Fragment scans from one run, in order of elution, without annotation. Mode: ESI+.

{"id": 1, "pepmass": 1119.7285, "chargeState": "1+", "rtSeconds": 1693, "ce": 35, "mz": [585.058, 727.345, 795.499, 951.714, 990.391, 1055.597, 1061.976], "rel_int": [354, 371, 138, 999, 507, 169, 234]}

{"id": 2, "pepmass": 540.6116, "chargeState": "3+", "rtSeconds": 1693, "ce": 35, "mz": [323.084, 453.416, 503.992, 523.269, 602.135, 666.529, 724.807, 736.591, 970.500, 1315.878], "rel_int": [264, 244, 428, 590, 365, 217, 415, 999, 335, 244]}

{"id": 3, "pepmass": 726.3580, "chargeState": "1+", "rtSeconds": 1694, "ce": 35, "mz": [445.154, 542.096, 554.182, 564.179, 609.232, 652.482, 665.506, 689.217, 707.451, 708.143], "rel_int": [463, 433, 315, 273, 999, 238, 881, 400, 668, 875]}

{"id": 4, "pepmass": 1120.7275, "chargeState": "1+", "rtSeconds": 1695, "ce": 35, "mz": [475.136, 604.297, 811.055, 878.121, 948.795, 990.173, 994.289, 1035.625, 1093.548, 1102.679], "rel_int": [135, 118, 144, 312, 114, 999, 252, 111, 293, 125]}

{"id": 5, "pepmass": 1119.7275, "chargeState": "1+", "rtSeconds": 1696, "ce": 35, "mz": [753.669, 810.954, 876.442, 909.575, 996.749, 999.322, 1055.962, 1080.032, 1083.568, 1101.470], "rel_int": [134, 484, 179, 434, 244, 175, 207, 999, 254, 207]}

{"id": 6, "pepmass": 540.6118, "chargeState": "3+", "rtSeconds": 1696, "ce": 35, "mz": [367.456, 378.170, 424.068, 439.442, 471.110, 512.581, 522.131, 523.277, 736.347, 1136.271], "rel_int": [146, 223, 159, 102, 109, 194, 99, 202, 999, 104]}

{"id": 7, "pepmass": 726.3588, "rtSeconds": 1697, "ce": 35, "mz": [318.087, 520.292, 541.335, 618.196, 634.564, 644.966, 685.361, 696.358, 707.485, 708.192], "rel_int": [393, 297, 349, 555, 366, 389, 359, 559, 999, 573]}

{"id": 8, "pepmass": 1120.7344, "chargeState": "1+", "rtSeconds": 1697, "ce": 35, "mz": [570.194, 756.201, 777.857, 836.436, 877.866, 990.016, 1007.678, 1010.807, 1062.594, 1093.648], "rel_int": [169, 138, 266, 330, 549, 999, 186, 113, 108, 130]}

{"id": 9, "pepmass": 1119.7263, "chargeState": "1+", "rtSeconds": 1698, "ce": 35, "mz": [460.279, 513.914, 722.402, 948.074, 956.020, 1007.240, 1040.305, 1041.468, 1101.766], "rel_int": [257, 85, 419, 178, 161, 287, 999, 246, 565]}

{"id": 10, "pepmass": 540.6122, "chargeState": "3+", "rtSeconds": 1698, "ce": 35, "mz": [198.399, 239.088, 347.766, 378.124, 437.061, 509.367, 512.492, 522.023, 523.299, 736.231], "rel_int": [137, 103, 187, 220, 102, 99, 103, 211, 336, 999]}

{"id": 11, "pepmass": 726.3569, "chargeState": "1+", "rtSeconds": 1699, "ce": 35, "mz": [225.147, 424.479, 530.283, 545.136, 564.240, 609.375, 680.356, 685.094, 690.879, 708.214], "rel_int": [143, 141, 143, 180, 129, 999, 137, 221, 124, 151]}

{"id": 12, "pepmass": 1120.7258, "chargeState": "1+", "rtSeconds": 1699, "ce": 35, "mz": [765.365, 790.003, 877.975, 889.719, 990.083, 994.658, 1010.377, 1062.366, 1093.757, 1102.089], "rel_int": [370, 386, 615, 340, 999, 536, 338, 350, 588, 323]}

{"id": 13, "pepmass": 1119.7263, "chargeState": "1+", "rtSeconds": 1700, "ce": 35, "mz": [749.232, 895.142, 909.965, 913.007, 1005.500, 1075.921], "rel_int": [999, 519, 657, 245, 548, 443]}

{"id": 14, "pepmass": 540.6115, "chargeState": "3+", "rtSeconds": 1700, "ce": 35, "mz": [334.888, 378.037, 403.615, 459.381, 466.471, 489.388, 497.267, 500.181, 522.047, 736.145], "rel_int": [177, 282, 271, 546, 504, 181, 316, 239, 999, 398]}

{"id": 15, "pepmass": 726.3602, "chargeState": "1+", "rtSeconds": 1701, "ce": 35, "mz": [514.069, 518.605, 564.305, 594.575, 609.339, 627.490, 649.767, 695.215, 701.009, 711.090], "rel_int": [819, 510, 444, 306, 999, 674, 417, 702, 590, 320]}

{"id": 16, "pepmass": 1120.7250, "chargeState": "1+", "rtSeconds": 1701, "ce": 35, "mz": [651.617, 666.122, 777.857, 878.265, 941.089, 948.670, 989.939, 990.544, 1007.514, 1093.880], "rel_int": [207, 184, 200, 150, 176, 174, 999, 140, 306, 477]}

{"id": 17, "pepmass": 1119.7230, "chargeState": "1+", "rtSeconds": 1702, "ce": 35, "mz": [659.930, 689.773, 808.746, 810.870, 999.502, 1000.171, 1022.600, 1026.156, 1032.714, 1101.477], "rel_int": [410, 271, 187, 205, 995, 252, 482, 287, 999, 530]}

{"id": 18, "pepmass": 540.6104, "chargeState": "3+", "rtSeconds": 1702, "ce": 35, "mz": [340.342, 361.285, 378.116, 429.434, 468.358, 471.190, 519.739, 522.518, 736.596, 780.675], "rel_int": [372, 210, 233, 855, 294, 310, 924, 612, 999, 359]}

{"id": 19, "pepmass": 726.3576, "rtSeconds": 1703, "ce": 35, "mz": [442.708, 525.276, 609.024, 610.007, 646.216, 662.308, 667.595, 682.099, 707.259, 708.519], "rel_int": [234, 675, 999, 228, 259, 422, 301, 217, 668, 482]}

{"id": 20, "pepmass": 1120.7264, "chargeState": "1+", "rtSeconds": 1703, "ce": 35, "mz": [578.467, 651.536, 747.193, 766.239, 878.104, 990.033, 1007.773, 1009.642, 1077.909, 1093.687], "rel_int": [160, 216, 181, 201, 256, 999, 202, 280, 392, 207]}

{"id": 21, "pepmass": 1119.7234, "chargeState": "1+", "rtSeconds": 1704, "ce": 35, "mz": [608.375, 668.198, 739.599, 768.089, 802.714, 810.346, 957.026], "rel_int": [328, 422, 340, 614, 432, 999, 630]}

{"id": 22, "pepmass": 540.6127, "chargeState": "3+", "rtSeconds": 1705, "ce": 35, "mz": [232.248, 407.306, 441.056, 443.511, 482.301, 494.965, 504.768, 512.417, 522.088, 522.765], "rel_int": [225, 380, 244, 358, 215, 528, 999, 258, 321, 330]}

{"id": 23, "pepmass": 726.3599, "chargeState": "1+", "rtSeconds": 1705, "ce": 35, "mz": [472.044, 510.145, 545.151, 549.454, 608.167, 609.483, 649.706, 687.689, 690.398, 691.194], "rel_int": [331, 249, 268, 290, 350, 611, 323, 999, 448, 427]}

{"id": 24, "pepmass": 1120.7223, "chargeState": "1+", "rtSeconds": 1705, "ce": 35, "mz": [648.660, 819.844, 877.692, 878.361, 940.090, 948.631, 989.721, 1007.779, 1010.390, 1093.687], "rel_int": [223, 299, 302, 462, 396, 284, 694, 453, 368, 999]}

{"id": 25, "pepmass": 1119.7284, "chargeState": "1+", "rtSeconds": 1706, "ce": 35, "mz": [776.698, 795.298, 796.797, 921.355, 986.041, 1060.481, 1092.798, 1101.230], "rel_int": [233, 626, 783, 931, 591, 740, 999, 499]}

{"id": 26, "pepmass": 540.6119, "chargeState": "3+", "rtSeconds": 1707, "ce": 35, "mz": [297.113, 339.663, 387.392, 413.212, 467.556, 480.683, 482.867, 505.036, 523.049, 736.656], "rel_int": [404, 675, 370, 402, 459, 999, 976, 569, 508, 755]}

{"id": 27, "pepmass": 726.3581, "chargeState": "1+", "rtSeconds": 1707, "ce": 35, "mz": [267.203, 609.375, 619.363, 627.402, 646.334, 651.460, 664.449, 697.274, 705.403, 709.197], "rel_int": [275, 999, 412, 246, 262, 302, 275, 476, 233, 358]}

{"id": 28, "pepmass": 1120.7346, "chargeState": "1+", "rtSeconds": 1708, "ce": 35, "mz": [651.412, 778.184, 819.747, 879.369, 889.992, 958.370, 964.794, 990.008, 1007.589, 1093.430], "rel_int": [258, 107, 87, 92, 174, 100, 114, 999, 320, 290]}

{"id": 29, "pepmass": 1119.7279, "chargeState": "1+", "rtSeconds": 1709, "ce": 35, "mz": [649.330, 745.431, 795.689, 799.089, 893.196, 939.592, 959.677, 1027.037, 1091.745, 1099.009], "rel_int": [159, 119, 948, 999, 325, 159, 173, 233, 128, 173]}

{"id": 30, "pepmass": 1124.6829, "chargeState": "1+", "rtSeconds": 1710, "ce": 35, "mz": [994.527, 995.573, 1065.629, 1066.596, 1096.620, 1105.618, 1106.604], "rel_int": [55, 73, 668, 999, 40, 170, 239]}

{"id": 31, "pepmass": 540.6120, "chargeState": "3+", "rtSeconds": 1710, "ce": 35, "mz": [247.290, 291.088, 297.440, 360.050, 431.037, 441.586, 484.299, 515.989, 522.280, 523.449], "rel_int": [280, 248, 276, 259, 293, 209, 185, 401, 999, 820]}

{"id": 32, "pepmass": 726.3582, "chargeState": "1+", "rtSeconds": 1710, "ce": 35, "mz": [596.988, 609.351, 613.118, 628.469, 643.183, 666.398, 706.771, 708.339, 709.202, 713.619], "rel_int": [275, 999, 140, 371, 171, 220, 231, 297, 282, 272]}

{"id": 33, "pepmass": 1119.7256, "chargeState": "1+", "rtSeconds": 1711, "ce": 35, "mz": [667.287, 777.081, 794.619, 944.893, 984.967, 1008.870, 1092.088], "rel_int": [172, 198, 90, 271, 162, 999, 118]}

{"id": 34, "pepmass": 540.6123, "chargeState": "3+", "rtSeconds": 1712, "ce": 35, "mz": [337.252, 394.737, 483.060, 496.569, 512.834, 522.199, 523.321, 582.907, 672.352, 736.442], "rel_int": [915, 675, 441, 492, 438, 999, 513, 760, 685, 603]}

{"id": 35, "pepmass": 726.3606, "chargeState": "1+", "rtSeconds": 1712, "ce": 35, "mz": [464.889, 466.191, 534.247, 596.083, 608.668, 609.513, 627.631, 628.313, 708.215, 712.943], "rel_int": [257, 431, 327, 255, 261, 999, 500, 431, 317, 228]}

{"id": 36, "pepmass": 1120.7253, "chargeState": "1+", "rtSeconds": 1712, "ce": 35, "mz": [646.848, 678.244, 783.623, 836.660, 879.087, 889.918, 990.127, 994.565, 1007.689, 1093.730], "rel_int": [190, 432, 288, 238, 303, 399, 999, 187, 289, 256]}

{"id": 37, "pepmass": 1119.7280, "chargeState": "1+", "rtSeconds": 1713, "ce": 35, "mz": [578.588, 732.825, 738.530, 740.172, 745.272, 791.884, 894.949, 955.991, 973.314, 1101.626], "rel_int": [273, 999, 190, 226, 363, 712, 427, 224, 235, 212]}

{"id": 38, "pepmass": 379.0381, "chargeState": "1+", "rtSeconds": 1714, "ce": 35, "mz": [309.923, 310.920], "rel_int": [307, 999]}

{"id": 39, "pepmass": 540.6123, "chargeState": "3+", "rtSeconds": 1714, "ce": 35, "mz": [315.029, 366.455, 421.906, 429.294, 442.390, 444.539, 512.235, 521.639, 523.208, 679.868], "rel_int": [485, 466, 474, 999, 650, 401, 472, 424, 410, 717]}

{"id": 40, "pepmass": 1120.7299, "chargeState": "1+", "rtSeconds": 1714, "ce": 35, "mz": [678.123, 875.796, 878.237, 890.028, 981.654, 989.456, 990.076, 994.695, 1077.771, 1093.547], "rel_int": [446, 344, 380, 614, 291, 477, 999, 239, 628, 302]}

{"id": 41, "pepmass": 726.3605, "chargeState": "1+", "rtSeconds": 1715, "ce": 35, "mz": [591.437, 596.100, 608.176, 609.177, 627.654, 634.204, 669.745, 680.131, 691.346, 708.149], "rel_int": [212, 215, 147, 190, 155, 290, 142, 395, 372, 999]}

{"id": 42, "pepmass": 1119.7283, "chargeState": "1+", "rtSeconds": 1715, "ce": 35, "mz": [607.087, 784.626, 837.181, 877.393, 929.673, 938.927, 1008.821, 1055.507, 1072.491, 1091.665], "rel_int": [283, 269, 238, 179, 369, 307, 163, 558, 261, 999]}

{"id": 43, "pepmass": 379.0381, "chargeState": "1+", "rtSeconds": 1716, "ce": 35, "mz": [309.961, 310.949], "rel_int": [310, 999]}

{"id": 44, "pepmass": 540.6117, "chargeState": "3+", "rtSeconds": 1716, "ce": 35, "mz": [378.406, 441.290, 491.094, 497.693, 512.027, 512.893, 522.480, 657.273, 735.995, 795.254], "rel_int": [358, 560, 999, 412, 356, 419, 912, 484, 390, 489]}

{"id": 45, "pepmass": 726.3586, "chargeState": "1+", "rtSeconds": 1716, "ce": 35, "mz": [587.569, 609.379, 628.492, 652.248, 682.664, 683.326, 690.365, 696.758, 702.754, 708.105], "rel_int": [195, 854, 214, 660, 176, 192, 154, 206, 163, 999]}

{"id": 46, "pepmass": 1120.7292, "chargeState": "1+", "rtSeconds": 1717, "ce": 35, "mz": [778.192, 857.921, 877.839, 890.187, 894.544, 990.021, 994.570, 1007.550, 1071.380, 1093.709], "rel_int": [241, 342, 354, 999, 441, 916, 275, 585, 282, 489]}

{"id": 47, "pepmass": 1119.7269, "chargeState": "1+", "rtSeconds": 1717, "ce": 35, "mz": [436.226, 645.044, 820.138, 910.744, 957.575, 973.734, 1005.864, 1008.835, 1027.023, 1092.165], "rel_int": [403, 163, 752, 261, 999, 534, 254, 305, 652, 478]}

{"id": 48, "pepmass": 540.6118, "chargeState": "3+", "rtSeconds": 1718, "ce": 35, "mz": [327.139, 341.345, 359.197, 400.190, 491.231, 497.552, 504.401, 518.852, 522.479, 736.534], "rel_int": [173, 175, 166, 223, 340, 263, 224, 727, 200, 999]}

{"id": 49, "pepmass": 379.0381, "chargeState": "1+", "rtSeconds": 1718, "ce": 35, "mz": [309.963, 310.956], "rel_int": [326, 999]}

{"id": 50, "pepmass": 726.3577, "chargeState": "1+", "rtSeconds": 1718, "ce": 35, "mz": [384.040, 548.487, 581.534, 609.378, 627.947, 674.196, 681.463, 707.271, 708.210, 709.286], "rel_int": [283, 277, 473, 999, 435, 357, 267, 370, 912, 420]}

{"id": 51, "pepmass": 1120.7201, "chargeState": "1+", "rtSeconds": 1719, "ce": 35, "mz": [652.221, 723.084, 738.155, 807.467, 863.407, 890.269, 990.045, 994.475, 1002.318, 1062.856], "rel_int": [215, 230, 282, 204, 973, 234, 999, 345, 236, 182]}

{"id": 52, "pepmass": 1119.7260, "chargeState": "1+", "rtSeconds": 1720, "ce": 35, "mz": [556.025, 759.319, 781.330, 809.888, 933.904, 939.199, 944.697, 990.403, 1001.219, 1101.581], "rel_int": [326, 223, 176, 315, 519, 449, 213, 999, 537, 453]}

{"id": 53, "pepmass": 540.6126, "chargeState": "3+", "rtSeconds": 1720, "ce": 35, "mz": [269.470, 289.218, 369.828, 385.284, 423.913, 472.007, 497.910, 503.859, 522.218, 523.269], "rel_int": [592, 387, 641, 607, 798, 432, 999, 342, 721, 522]}

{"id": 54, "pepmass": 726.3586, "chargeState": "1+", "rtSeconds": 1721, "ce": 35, "mz": [391.162, 451.482, 507.511, 609.197, 628.211, 646.962, 680.526, 690.548, 704.274, 708.260], "rel_int": [593, 329, 452, 999, 388, 400, 339, 597, 274, 958]}

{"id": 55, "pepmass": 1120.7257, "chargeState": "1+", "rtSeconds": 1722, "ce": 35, "mz": [877.970, 879.258, 889.955, 917.531, 948.691, 990.030, 1007.801, 1077.759, 1088.926, 1093.727], "rel_int": [999, 435, 734, 275, 246, 829, 477, 433, 352, 434]}

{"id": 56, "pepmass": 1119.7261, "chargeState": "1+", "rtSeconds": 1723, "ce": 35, "mz": [654.861, 692.286, 779.683, 877.355, 962.641, 1091.358], "rel_int": [438, 911, 725, 231, 999, 356]}

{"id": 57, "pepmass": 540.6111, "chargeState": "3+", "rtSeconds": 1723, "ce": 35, "mz": [256.903, 261.997, 294.242, 366.238, 408.424, 419.370, 467.982, 495.877, 509.867, 522.220], "rel_int": [452, 447, 455, 718, 461, 741, 420, 447, 999, 771]}

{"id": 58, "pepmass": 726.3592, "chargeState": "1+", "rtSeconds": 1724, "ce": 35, "mz": [476.127, 585.592, 597.388, 608.866, 609.548, 618.591, 628.269, 663.023, 681.005, 708.296], "rel_int": [220, 211, 282, 360, 663, 268, 632, 250, 202, 999]}

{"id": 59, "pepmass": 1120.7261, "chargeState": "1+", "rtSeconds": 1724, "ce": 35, "mz": [665.686, 778.173, 878.063, 890.063, 912.726, 990.001, 1007.603, 1056.173, 1077.685, 1093.915], "rel_int": [160, 137, 148, 252, 148, 999, 277, 150, 157, 283]}

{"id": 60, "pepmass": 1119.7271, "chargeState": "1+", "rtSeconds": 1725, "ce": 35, "mz": [666.720, 722.933, 793.236, 810.979, 865.956, 968.425, 1031.865, 1083.657, 1091.525, 1102.256], "rel_int": [353, 365, 538, 990, 414, 469, 308, 470, 999, 535]}

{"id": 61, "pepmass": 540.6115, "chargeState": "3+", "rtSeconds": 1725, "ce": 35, "mz": [270.783, 347.990, 367.181, 368.135, 443.040, 448.588, 496.046, 512.679, 522.417, 736.350], "rel_int": [658, 739, 354, 468, 353, 545, 401, 625, 385, 999]}

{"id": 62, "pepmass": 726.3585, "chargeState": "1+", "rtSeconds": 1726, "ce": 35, "mz": [338.378, 492.231, 551.985, 563.385, 564.593, 586.489, 608.988, 628.323, 673.537, 708.313], "rel_int": [383, 446, 481, 487, 268, 330, 728, 726, 232, 999]}

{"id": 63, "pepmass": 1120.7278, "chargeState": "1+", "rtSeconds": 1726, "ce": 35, "mz": [778.104, 837.705, 863.511, 879.312, 890.007, 990.135, 994.717, 1007.626, 1062.751, 1093.416], "rel_int": [192, 225, 202, 338, 531, 999, 175, 367, 197, 330]}

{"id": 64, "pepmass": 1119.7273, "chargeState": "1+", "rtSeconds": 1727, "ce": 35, "mz": [563.917, 893.750, 909.350, 913.838, 954.315, 957.382, 1060.241, 1073.795, 1091.587, 1102.066], "rel_int": [668, 590, 331, 432, 687, 241, 253, 247, 999, 857]}

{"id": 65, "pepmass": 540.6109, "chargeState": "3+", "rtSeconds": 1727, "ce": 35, "mz": [206.044, 360.239, 385.167, 387.129, 410.066, 442.678, 491.216, 516.981, 522.423, 964.273], "rel_int": [210, 631, 299, 230, 285, 407, 999, 333, 753, 217]}

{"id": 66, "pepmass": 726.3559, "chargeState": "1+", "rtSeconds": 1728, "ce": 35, "mz": [484.288, 546.844, 582.347, 608.685, 609.302, 626.864, 627.632, 645.713, 647.952, 708.173], "rel_int": [311, 304, 308, 384, 999, 356, 382, 531, 267, 498]}

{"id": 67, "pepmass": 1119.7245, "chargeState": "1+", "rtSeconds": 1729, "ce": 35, "mz": [484.190, 753.466, 761.474, 894.686, 957.597, 992.412, 1009.599, 1077.089, 1082.616, 1098.942], "rel_int": [196, 127, 429, 251, 721, 233, 176, 525, 327, 999]}

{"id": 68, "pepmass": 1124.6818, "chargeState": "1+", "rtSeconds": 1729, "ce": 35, "mz": [994.563, 995.680, 1065.658, 1066.646, 1096.644, 1105.638, 1106.615], "rel_int": [40, 71, 420, 999, 40, 85, 243]}

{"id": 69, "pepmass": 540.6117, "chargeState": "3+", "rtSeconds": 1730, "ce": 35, "mz": [395.304, 452.449, 475.544, 495.346, 522.983, 523.831, 531.707, 555.441, 564.035, 736.246], "rel_int": [999, 286, 265, 357, 762, 542, 318, 270, 286, 258]}

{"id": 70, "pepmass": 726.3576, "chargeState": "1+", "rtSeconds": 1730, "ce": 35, "mz": [532.240, 563.983, 609.401, 626.198, 628.192, 650.484, 663.365, 678.858, 707.028, 708.475], "rel_int": [296, 295, 999, 230, 498, 201, 347, 228, 393, 650]}

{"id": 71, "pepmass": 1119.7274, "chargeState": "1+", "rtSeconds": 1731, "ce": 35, "mz": [530.750, 633.513, 763.661, 983.070, 990.453, 1061.377], "rel_int": [999, 300, 239, 68, 57, 691]}

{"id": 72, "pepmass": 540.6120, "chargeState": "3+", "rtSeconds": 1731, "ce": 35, "mz": [327.426, 434.633, 465.011, 467.153, 504.679, 512.507, 513.388, 523.180, 736.456, 745.762], "rel_int": [571, 353, 430, 331, 801, 663, 731, 999, 831, 662]}

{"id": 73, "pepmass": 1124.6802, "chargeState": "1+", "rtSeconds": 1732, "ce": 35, "mz": [994.540, 995.527, 1065.649, 1066.632, 1105.785, 1106.693], "rel_int": [58, 68, 747, 999, 207, 229]}

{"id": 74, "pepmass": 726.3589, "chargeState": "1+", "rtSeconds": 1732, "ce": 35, "mz": [285.689, 552.714, 564.181, 609.274, 619.378, 627.521, 628.408, 666.471, 682.307, 708.063], "rel_int": [675, 442, 537, 661, 561, 872, 488, 360, 460, 999]}

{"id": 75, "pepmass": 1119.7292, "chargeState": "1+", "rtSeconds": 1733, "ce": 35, "mz": [473.393, 602.403, 690.832, 957.217, 958.665, 974.092, 986.619, 1057.385], "rel_int": [475, 475, 584, 838, 318, 999, 234, 677]}

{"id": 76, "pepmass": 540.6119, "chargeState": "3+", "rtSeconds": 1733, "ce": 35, "mz": [369.201, 452.286, 481.238, 483.287, 509.169, 523.220, 562.218, 724.896, 736.342, 1221.678], "rel_int": [192, 175, 203, 202, 246, 547, 298, 236, 999, 323]}

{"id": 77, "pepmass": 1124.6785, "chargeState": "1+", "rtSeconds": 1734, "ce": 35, "mz": [994.546, 995.597, 1038.656, 1065.672, 1066.627, 1105.664, 1106.648], "rel_int": [70, 62, 47, 999, 888, 210, 217]}

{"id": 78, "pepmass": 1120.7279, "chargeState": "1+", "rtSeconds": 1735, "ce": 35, "mz": [577.953, 659.340, 765.467, 878.019, 882.924, 889.627, 948.804, 989.783, 1007.669, 1093.667], "rel_int": [494, 334, 554, 999, 281, 490, 305, 924, 448, 817]}

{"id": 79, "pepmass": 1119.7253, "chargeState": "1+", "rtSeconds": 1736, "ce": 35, "mz": [490.571, 751.415, 795.159, 800.860, 957.728, 1089.565], "rel_int": [999, 615, 307, 560, 370, 478]}

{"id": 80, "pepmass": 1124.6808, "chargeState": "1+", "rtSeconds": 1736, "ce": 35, "mz": [994.582, 995.602, 1065.679, 1066.635, 1105.695, 1106.604], "rel_int": [55, 71, 759, 999, 169, 259]}

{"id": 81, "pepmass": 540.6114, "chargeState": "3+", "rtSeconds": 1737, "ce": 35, "mz": [383.068, 440.853, 442.046, 443.311, 478.425, 489.405, 505.436, 509.564, 522.384, 523.615], "rel_int": [559, 869, 693, 530, 522, 507, 592, 532, 554, 999]}

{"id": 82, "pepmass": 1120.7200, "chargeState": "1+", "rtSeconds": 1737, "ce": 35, "mz": [777.981, 798.799, 879.539, 957.745, 970.340, 990.140, 994.685, 1023.895, 1056.301, 1093.551], "rel_int": [541, 129, 105, 119, 172, 999, 210, 132, 112, 296]}

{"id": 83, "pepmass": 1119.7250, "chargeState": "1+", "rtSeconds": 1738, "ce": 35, "mz": [554.300, 569.504, 763.242, 891.114, 995.812, 1101.293], "rel_int": [372, 111, 304, 533, 999, 648]}

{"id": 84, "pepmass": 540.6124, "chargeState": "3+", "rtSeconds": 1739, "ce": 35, "mz": [357.257, 359.078, 426.497, 506.546, 512.526, 520.537, 522.460, 523.389, 736.399, 808.516], "rel_int": [310, 451, 292, 684, 291, 351, 388, 600, 999, 446]}

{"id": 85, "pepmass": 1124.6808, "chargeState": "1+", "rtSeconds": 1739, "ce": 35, "mz": [994.597, 995.692, 1038.618, 1065.670, 1066.649, 1105.661, 1106.660], "rel_int": [59, 84, 43, 791, 999, 181, 233]}

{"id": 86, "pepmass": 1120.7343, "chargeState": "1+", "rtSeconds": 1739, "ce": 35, "mz": [560.418, 570.519, 777.993, 797.695, 877.879, 989.873, 1007.735, 1023.552, 1091.457, 1093.639], "rel_int": [276, 270, 343, 294, 724, 999, 257, 169, 316, 984]}

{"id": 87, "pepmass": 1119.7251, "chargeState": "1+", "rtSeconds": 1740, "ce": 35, "mz": [397.398, 634.318, 795.339, 833.507, 910.407, 912.753, 996.969, 1101.522], "rel_int": [238, 220, 320, 191, 999, 586, 352, 789]}

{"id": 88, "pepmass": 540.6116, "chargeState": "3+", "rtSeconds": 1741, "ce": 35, "mz": [259.433, 327.267, 442.440, 445.385, 510.094, 522.753, 556.632, 605.533, 728.055, 736.437], "rel_int": [272, 509, 388, 247, 414, 502, 331, 313, 528, 999]}

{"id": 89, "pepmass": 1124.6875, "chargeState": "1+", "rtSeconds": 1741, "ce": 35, "mz": [994.600, 995.610, 1065.606, 1066.636, 1096.662, 1105.687, 1106.664], "rel_int": [40, 70, 661, 999, 47, 132, 302]}

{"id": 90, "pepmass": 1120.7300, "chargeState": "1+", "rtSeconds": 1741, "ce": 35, "mz": [665.332, 765.529, 877.923, 970.204, 987.801, 989.962, 994.472, 1010.702, 1062.608, 1093.705], "rel_int": [267, 204, 156, 166, 217, 999, 134, 173, 316, 300]}

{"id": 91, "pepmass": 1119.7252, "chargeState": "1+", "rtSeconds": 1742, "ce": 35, "mz": [388.354, 603.917, 633.195, 641.468, 655.970, 667.230, 962.636, 1101.607, 1105.067], "rel_int": [230, 999, 109, 426, 75, 89, 355, 444, 658]}

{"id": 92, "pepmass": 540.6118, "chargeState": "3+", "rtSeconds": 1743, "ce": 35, "mz": [241.436, 275.385, 307.465, 325.429, 454.567, 494.696, 517.271, 524.108, 597.432, 672.389], "rel_int": [263, 312, 407, 525, 256, 348, 640, 999, 506, 794]}

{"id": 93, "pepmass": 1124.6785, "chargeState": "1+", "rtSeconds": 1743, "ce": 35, "mz": [994.552, 995.569, 1038.667, 1065.689, 1066.631, 1105.661, 1106.649], "rel_int": [64, 71, 49, 839, 999, 186, 240]}

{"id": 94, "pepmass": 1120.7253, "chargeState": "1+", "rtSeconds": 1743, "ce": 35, "mz": [757.718, 836.470, 869.883, 870.608, 878.037, 890.153, 989.970, 1007.611, 1010.676, 1093.784], "rel_int": [165, 227, 178, 212, 418, 240, 999, 144, 194, 424]}

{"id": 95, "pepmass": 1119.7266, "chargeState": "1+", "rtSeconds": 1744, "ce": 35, "mz": [478.233, 669.114, 1020.525, 1029.722, 1053.657, 1091.799, 1101.677], "rel_int": [491, 999, 513, 140, 705, 155, 530]}

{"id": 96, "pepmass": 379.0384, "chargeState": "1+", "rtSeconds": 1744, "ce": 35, "mz": [309.993, 310.963], "rel_int": [311, 999]}

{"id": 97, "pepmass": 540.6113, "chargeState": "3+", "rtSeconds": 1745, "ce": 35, "mz": [234.801, 281.589, 343.969, 359.954, 483.427, 491.228, 523.015, 523.972, 802.005, 1194.035], "rel_int": [547, 999, 468, 514, 437, 352, 674, 445, 655, 494]}

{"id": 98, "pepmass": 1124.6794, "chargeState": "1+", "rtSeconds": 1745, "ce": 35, "mz": [994.549, 995.611, 1065.698, 1066.625, 1105.582, 1106.630], "rel_int": [77, 57, 999, 852, 239, 220]}

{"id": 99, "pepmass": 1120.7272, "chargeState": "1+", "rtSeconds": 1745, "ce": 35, "mz": [651.628, 778.084, 797.454, 989.964, 994.529, 1007.388, 1008.214, 1010.589, 1071.304, 1093.597], "rel_int": [432, 397, 688, 962, 945, 999, 540, 985, 539, 446]}

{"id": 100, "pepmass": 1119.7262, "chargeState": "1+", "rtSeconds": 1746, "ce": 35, "mz": [449.372, 547.278, 683.284, 762.540, 795.307, 843.858, 878.700, 1091.861, 1101.653, 1102.957], "rel_int": [191, 126, 242, 358, 141, 999, 204, 302, 129, 160]}

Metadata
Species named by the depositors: Brassica oleracea var. capitata
Instrument: LTQ-FT (Thermo Fisher Scientific)
Sample: organism: Brassica oleracea var. capitata; cultivar: T-767; tissue: leaf
Dataset: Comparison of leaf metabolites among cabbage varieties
